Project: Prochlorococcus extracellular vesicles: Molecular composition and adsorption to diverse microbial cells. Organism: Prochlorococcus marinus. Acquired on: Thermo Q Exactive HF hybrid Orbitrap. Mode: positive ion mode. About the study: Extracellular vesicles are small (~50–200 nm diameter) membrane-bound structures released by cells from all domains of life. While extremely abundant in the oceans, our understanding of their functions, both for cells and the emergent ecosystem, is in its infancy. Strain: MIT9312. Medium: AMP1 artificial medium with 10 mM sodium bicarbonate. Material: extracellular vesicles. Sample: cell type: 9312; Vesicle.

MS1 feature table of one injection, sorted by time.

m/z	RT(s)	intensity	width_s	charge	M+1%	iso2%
127.025	744	5.1e4	6	-	-	-
381.110	744	5.0e4	54	-	-	-
317.033	744	4.3e4	6	-	-	-
315.999	745	6.1e4	10	-	-	-
150.077	745	4.4e4	161	-	-	-
141.085	746	5.4e4	97	-	-	-
165.064	747	1.5e5	12	-	-	-
163.076	747	4.7e4	115	-	-	-
158.173	749	1.4e5	53	-	-	-
150.051	749	5.8e4	159	-	-	-
115.060	749	5.2e4	69	-	-	-
100.025	749	4.4e4	144	-	-	-
143.011	750	9.3e4	149	-	-	-
239.964	750	5.0e4	134	-	-	-
496.918	750	3.9e4	20	-	-	-
119.082	751	3.4e5	12	-	-	-
122.007	752	3.7e5	140	-	-	-
305.072	754	6.4e4	17	-	-	-
405.086	754	5.0e4	10	-	-	-
126.077	754	4.8e4	47	-	-	-
184.075	755	7.9e4	153	-	-	-
181.052	755	6.6e4	152	-	-	-
352.980	755	5.9e4	104	-	-	-
454.961	755	4.9e4	104	-	-	-
195.974	756	1.3e5	112	-	-	-
223.987	756	1.1e5	112	-	-	-
179.997	756	5.5e4	138	-	-	-
337.934	756	3.8e4	33	-	-	-
212.981	756	3.8e4	43	-	-	-
181.048	757	1.6e5	151	-	-	-
186.944	757	1.2e5	129	-	-	-
261.946	757	7.5e4	36	-	-	-
193.066	757	4.1e4	8	-	-	-
221.023	758	4.7e5	113	-	-	-
219.989	758	2.8e5	111	-	-	-
284.988	758	7.2e4	85	-	-	-
302.925	758	6.3e4	36	-	-	-
155.982	759	9.7e4	142	-	-	-
165.030	759	7.3e4	114	-	-	-
124.038	759	6.9e4	104	-	-	-
346.950	759	4.6e4	33	-	-	-
167.061	759	4.3e4	36	-	-	-
185.026	759	3.9e4	90	-	-	-
142.052	760	2.0e5	152	-	-	-
281.029	760	4.7e4	94	-	-	-
244.935	760	4.5e4	109	-	-	-
284.927	760	4.1e4	29	-	-	-
207.073	761	4.4e4	140	-	-	-
180.062	761	4.0e4	44	-	-	-
193.134	761	3.9e4	32	-	-	-
165.064	762	1.9e5	40	-	-	-
186.028	762	6.5e4	7	-	-	-
101.035	762	4.3e4	19	-	-	-
394.353	762	4.3e4	32	-	-	-
114.103	763	5.6e5	6	-	-	-
126.103	763	5.4e5	5	-	-	-
113.108	763	4.3e5	5	-	-	-
115.087	763	2.1e5	82	-	-	-
129.102	763	2.0e5	5	-	-	-
117.103	763	2.0e5	4	-	-	-
130.098	763	1.9e5	51	-	-	-
99.092	763	1.8e5	6	-	-	-
166.046	763	1.4e5	124	-	-	-
101.108	763	1.4e5	7	-	-	-
200.008	763	1.3e5	5	-	-	-
153.113	763	1.2e5	5	-	-	-
144.113	763	1.2e5	38	-	-	-
158.129	763	1.2e5	50	-	-	-
156.113	763	1.2e5	5	-	-	-
152.118	763	1.1e5	5	-	-	-
202.180	763	1.0e5	7	-	-	-
169.109	763	9.9e4	6	-	-	-
184.108	763	7.7e4	10	-	-	-
123.092	763	6.9e4	145	-	-	-
155.118	763	6.2e4	9	-	-	-
182.129	763	5.9e4	13	-	-	-
159.113	763	5.9e4	26	-	-	-
140.118	763	5.5e4	4	-	-	-
143.004	763	5.0e4	4	-	-	-
199.119	763	4.8e4	15	-	-	-
153.102	763	4.4e4	149	-	-	-
239.149	763	4.3e4	128	-	-	-
198.997	763	3.9e4	8	-	-	-
97.992	765	3.5e5	151	-	-	-
282.030	767	4.2e4	31	-	-	-
236.953	768	1.5e5	110	-	-	-
179.010	768	5.7e4	134	-	-	-
319.937	768	4.7e4	36	-	-	-
186.961	768	4.5e4	95	-	-	-
289.958	768	4.2e4	84	-	-	-
274.057	768	4.0e4	9	-	-	-
253.965	769	1.9e5	96	-	-	-
314.002	769	1.1e5	79	-	-	-
143.120	769	5.5e4	93	-	-	-
142.119	769	7.9e4	36	-	-	-
123.007	769	5.8e4	141	-	-	-
157.108	770	2.6e5	46	-	-	-
88.087	770	1.8e5	64	-	-	-
238.951	771	7.3e4	34	-	-	-
143.048	772	2.5e5	154	-	-	-
